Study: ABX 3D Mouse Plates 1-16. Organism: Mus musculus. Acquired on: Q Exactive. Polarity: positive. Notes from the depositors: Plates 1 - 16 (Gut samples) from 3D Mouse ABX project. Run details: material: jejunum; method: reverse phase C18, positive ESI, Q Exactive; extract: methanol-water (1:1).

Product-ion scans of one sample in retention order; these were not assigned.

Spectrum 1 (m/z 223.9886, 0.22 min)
15-100%: 190.9888 / 196.0570 / 218.9840. 0-15%: 84.0809 / 110.0714 / 126.0371 / 134.9992 / 150.0516 / 152.0670 / 153.0514 / 162.9939 / 168.0620 / 170.0778 / 178.0463 / 184.0126 / 191.9909 / 200.9727 / 206.0419 / 214.0674 / 219.9857.

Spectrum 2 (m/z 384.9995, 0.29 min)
15-100%: 222.0295 / 273.0060 / 291.0165. 0-15%: 86.0967 / 110.0714 / 134.0274 / 162.9558 / 166.0022 / 184.0128 / 191.0337 / 209.0442 / 260.0274 / 277.9941 / 292.0187.

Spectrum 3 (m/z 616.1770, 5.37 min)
15-100%: 557.1642 / 616.1779. 0-15%: 498.1503 / 499.1533 / 558.1666.

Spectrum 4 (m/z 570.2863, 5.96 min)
15-100%: 86.0965 / 184.0735 / 185.0770. 0-15%: 60.0813 / 67.0546 / 79.0544 / 87.0998 / 91.0543 / 93.0699 / 104.1070 / 124.9999 / 186.0779 / 385.2741.

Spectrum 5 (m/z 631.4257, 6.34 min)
15-100%: 317.1786 / 335.1893 / 353.2003. 0-15%: 336.1925.

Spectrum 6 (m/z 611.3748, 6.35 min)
15-100%: 331.1356 / 333.1512 / 351.1622. 0-15%: 281.0983 / 283.1138 / 285.1300 / 329.1211 / 332.1510 / 334.1550 / 352.1655.

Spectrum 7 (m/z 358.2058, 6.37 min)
15-100%: 317.1783 / 335.1894 / 353.2000. 0-15%: 318.1832 / 336.1942.

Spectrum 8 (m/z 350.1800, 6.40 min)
15-100%: 151.0204 / 307.1341 / 309.1510 / 327.1588. 0-15%: 51.9405 / 68.9151 / 69.0893 / 72.9375 / 88.9685 / 90.9482 / 100.0008 / 108.9578 / 116.9629 / 130.9796 / 152.9995 / 179.0524 / 193.0678 / 210.0335 / 215.0361 / 325.1461 / 325.8879 / 345.1962.

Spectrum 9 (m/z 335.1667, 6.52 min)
15-100%: 81.0701 / 331.1363 / 333.1522. 0-15%: 58.0170 / 63.9852 / 97.9251 / 98.0431 / 125.1620.

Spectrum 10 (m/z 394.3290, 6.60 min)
15-100%: 394.3312. 0-15%: 50.9653 / 87.0185 / 94.0524 / 341.7547 / 371.1529 / 387.4700.

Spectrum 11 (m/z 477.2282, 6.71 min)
15-100%: 154.9420 / 172.9525 / 190.9633 / 210.9679 / 228.9791 / 477.2286. 0-15%: 51.0379 / 86.0967 / 117.0691 / 134.1625 / 173.1832 / 236.7593 / 350.8499 / 377.7670 / 417.7017 / 425.4662.

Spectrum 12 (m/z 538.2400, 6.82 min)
15-100%: 213.9411 / 215.9571 / 271.9829. 0-15%: 57.0703 / 62.0605 / 71.0859 / 104.1072 / 184.0740 / 185.9460 / 213.9573 / 214.9590 / 228.9413 / 230.9370 / 241.9729 / 253.9728 / 269.9681 / 272.9861 / 538.2437.

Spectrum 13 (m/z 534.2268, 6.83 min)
15-100%: 188.9248 / 226.9406 / 244.9509 / 493.2018. 0-15%: 57.0703 / 67.0545 / 71.0859 / 95.0858 / 170.9143 / 187.9278 / 208.9299 / 211.9616 / 225.9429 / 437.1751 / 475.1922 / 494.2071 / 511.2109.

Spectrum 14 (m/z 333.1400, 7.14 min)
15-100%: 131.0002 / 140.9848 / 157.0161 / 167.0002 / 169.0161 / 174.9904 / 185.0110 / 189.0059 / 199.0267 / 201.0065 / 203.0216 / 209.0109 / 215.0216 / 223.0269 / 225.0425 / 237.0419 / 333.1365. 0-15%: 54.9233 / 93.8757 / 116.9848 / 134.1783 / 142.9996 / 155.0002 / 170.9957 / 177.0208 / 181.0153 / 183.0315 / 191.0372 / 195.0320 / 197.0116 / 205.0536 / 217.0356 / 239.0576 / 243.0519 / 277.0735 / 308.3562.

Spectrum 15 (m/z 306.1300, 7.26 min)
15-100%: 55.9350 / 72.9376 / 90.9477 / 131.9869 / 151.9769 / 155.9870 / 165.9714 / 170.0026 / 179.9868 / 183.9818 / 202.0440 / 256.0910 / 267.0667 / 304.1125 / 306.1279. 0-15%: 71.9298 / 73.9453 / 113.9764 / 127.9922 / 128.9633 / 129.9715 / 144.9587 / 151.9899 / 158.0031 / 176.9840 / 178.9785 / 182.0021 / 187.0054 / 194.0032 / 201.9923 / 208.0190 / 214.0458 / 220.0556 / 223.0418 / 227.0365 / 249.0580.

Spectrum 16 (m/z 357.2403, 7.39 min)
15-100%: 115.9640 / 184.0737 / 264.2695 / 357.2406. 0-15%: 74.9807 / 86.0963 / 133.9747 / 210.1611 / 226.9684 / 265.2722.

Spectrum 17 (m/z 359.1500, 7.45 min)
15-100%: 131.0006 / 140.9848 / 143.0002 / 155.0005 / 157.0164 / 167.0007 / 169.0162 / 174.9902 / 181.0165 / 185.0107 / 189.0060 / 191.0366 / 199.0257 / 201.0057 / 203.0211 / 205.0162 / 211.0273 / 215.0212 / 223.0262 / 359.1520. 0-15%: 165.0207 / 170.9955 / 183.0311 / 191.0001 / 193.0150 / 209.0118 / 217.0528 / 225.0418 / 231.0696 / 233.0854 / 237.0425 / 239.0590 / 245.0827 / 249.0438 / 251.0578 / 303.0911.

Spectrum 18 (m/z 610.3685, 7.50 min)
15-100%: 55.9350 / 79.0545 / 90.9479 / 151.9767 / 328.1122 / 330.1275 / 332.1434 / 333.1520. 0-15%: 72.9374 / 113.9765 / 129.9716 / 131.9870 / 133.9658 / 147.9820 / 165.9717 / 179.9868 / 183.9821 / 187.9759 / 216.0606 / 228.0605 / 229.0668 / 238.0656 / 255.0681 / 264.0818 / 269.0850 / 276.0811 / 277.0890 / 278.0953 / 284.1215 / 286.1371 / 289.0884 / 290.0960 / 301.0887 / 303.1048 / 312.1170 / 326.0978.

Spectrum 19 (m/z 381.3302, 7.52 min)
15-100%: 113.9638 / 129.0480 / 145.0430 / 381.3303. 0-15%: 55.9349 / 58.9609 / 71.9298 / 72.9374 / 90.9480 / 97.9595 / 115.9559 / 128.9636 / 129.9713 / 131.0266 / 131.9743 / 131.9864 / 133.9656 / 141.9709 / 142.0053 / 149.9612 / 151.9767 / 185.9985 / 188.0131 / 240.0807 / 242.0607 / 271.0978 / 336.1600 / 341.1656 / 359.1761 / 363.3201 / 365.2971.

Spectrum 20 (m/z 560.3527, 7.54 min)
15-100%: 55.9349 / 90.9478 / 165.9714 / 332.1440. 0-15%: 56.9299 / 71.9297 / 72.9373 / 79.0546 / 80.0622 / 80.9614 / 104.1072 / 109.8666 / 129.9723 / 131.9870 / 139.9923 / 144.9590 / 151.9769 / 155.9869 / 183.9818 / 194.0005 / 206.0016 / 216.0594 / 234.0351 / 255.0703 / 275.0722 / 276.0813 / 303.1040 / 314.1328 / 328.1091 / 330.1279 / 333.1464 / 337.9958 / 395.2016.

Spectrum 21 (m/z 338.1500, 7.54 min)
15-100%: 132.9960 / 142.9801 / 156.9957 / 159.0112 / 168.9956 / 171.0115 / 172.9906 / 176.9855 / 185.0274 / 187.0059 / 191.0012 / 203.0003 / 205.0167 / 227.0380 / 239.0372 / 241.0541. 0-15%: 95.0854 / 144.9958 / 155.0165 / 173.0276 / 183.0123 / 184.9906 / 188.0096 / 189.0045 / 192.0027 / 192.9973 / 197.0271 / 199.0069 / 201.0227 / 206.0199 / 207.0143 / 207.0475 / 217.0169 / 225.0222 / 242.0575 / 338.1476.

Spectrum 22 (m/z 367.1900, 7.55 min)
15-100%: 116.9721 / 116.9844 / 131.0002 / 145.0160 / 158.9954 / 173.0109 / 174.9902 / 177.0058 / 181.0524 / 185.0106 / 187.0264 / 189.0058 / 191.0213 / 303.1463 / 321.1573 / 339.1678. 0-15%: 98.9614 / 140.0005 / 143.0004 / 155.0368 / 156.9796 / 157.0158 / 159.0312 / 167.0364 / 169.0525 / 170.9952 / 199.0267 / 203.0213 / 213.0421 / 217.0371 / 245.0681 / 283.1202 / 285.1350 / 304.1497 / 326.1619 / 344.1719.

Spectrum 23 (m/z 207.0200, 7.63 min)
15-100%: 115.9642 / 133.9748. 0-15%: 116.9725 / 156.9906 / 165.9913 / 184.0017.

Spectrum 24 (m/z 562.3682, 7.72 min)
15-100%: 55.9349 / 72.9375 / 90.9478 / 129.9714 / 131.9873 / 151.9769 / 238.0654 / 251.0732 / 252.0802 / 255.0683 / 256.0751 / 269.0844 / 270.0906 / 306.1272 / 308.1433. 0-15%: 71.9296 / 73.9452 / 113.9764 / 127.9922 / 128.9637 / 133.9665 / 155.9874 / 165.9709 / 170.0025 / 173.9975 / 183.9818 / 187.9767 / 188.0134 / 224.0497 / 228.0441 / 237.0570 / 242.0605 / 265.0889 / 266.0959 / 309.1471 / 326.1522.

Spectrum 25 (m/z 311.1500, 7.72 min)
15-100%: 131.0003 / 143.0002 / 157.0159 / 170.9952 / 174.9901 / 185.0108 / 189.0057 / 199.0261 / 203.0213. 0-15%: 116.9845 / 140.9847 / 141.0209 / 145.0160 / 149.0110 / 153.0212 / 154.9999 / 161.0105 / 167.0365 / 169.0161 / 171.0313 / 181.0523 / 183.0317 / 185.0468 / 195.0677 / 207.0676 / 209.0836 / 213.0418 / 217.0365 / 225.0424 / 293.2243 / 309.1372 / 311.1508.

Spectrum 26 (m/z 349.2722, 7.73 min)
15-100%: 165.1272 / 308.1443 / 309.1503 / 317.2481 / 327.1613 / 349.2733. 0-15%: 90.9475 / 161.1333 / 293.0842 / 307.1346 / 321.8178.

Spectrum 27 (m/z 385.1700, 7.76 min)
15-100%: 140.9846 / 143.0005 / 155.0001 / 167.0005 / 169.0159 / 170.9953 / 174.9902 / 185.0111 / 186.9903 / 189.0058 / 203.0214 / 205.0150 / 211.0268 / 215.0200 / 223.0267 / 385.1679. 0-15%: 131.0003 / 157.0162 / 181.0160 / 190.9996 / 195.0312 / 197.0112 / 199.0263 / 201.0052 / 205.0527 / 207.0314 / 209.0109 / 217.0523 / 219.0302 / 235.0262 / 237.0426 / 249.0412 / 251.0576 / 263.0583 / 271.0991 / 277.0723.

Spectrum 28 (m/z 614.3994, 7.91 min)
15-100%: 332.1431 / 334.1590. 0-15%: 55.9349 / 72.9375 / 90.9477 / 129.9715 / 131.9869 / 133.9661 / 151.9767 / 165.9715 / 183.9819 / 229.0693 / 237.0569 / 238.0656 / 250.0665 / 255.0679 / 256.0753 / 263.0729 / 264.0804 / 269.0836 / 275.0726 / 277.0885 / 278.0962 / 289.0898 / 291.1040 / 295.0989 / 330.1273 / 335.1631.

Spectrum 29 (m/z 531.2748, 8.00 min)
15-100%: 119.0857. 0-15%: 133.0649 / 264.2692 / 265.2734.

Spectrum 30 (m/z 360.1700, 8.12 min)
15-100%: 55.9349 / 71.9296 / 72.9373 / 73.9452 / 90.9479 / 117.9596 / 129.9716 / 131.9869 / 151.9768 / 155.9864 / 165.9715 / 183.9809 / 186.1829 / 241.0508 / 263.0735 / 275.0725 / 276.0797 / 287.0724 / 289.0893 / 303.1032 / 317.1198 / 356.1423 / 357.1572 / 358.1589.
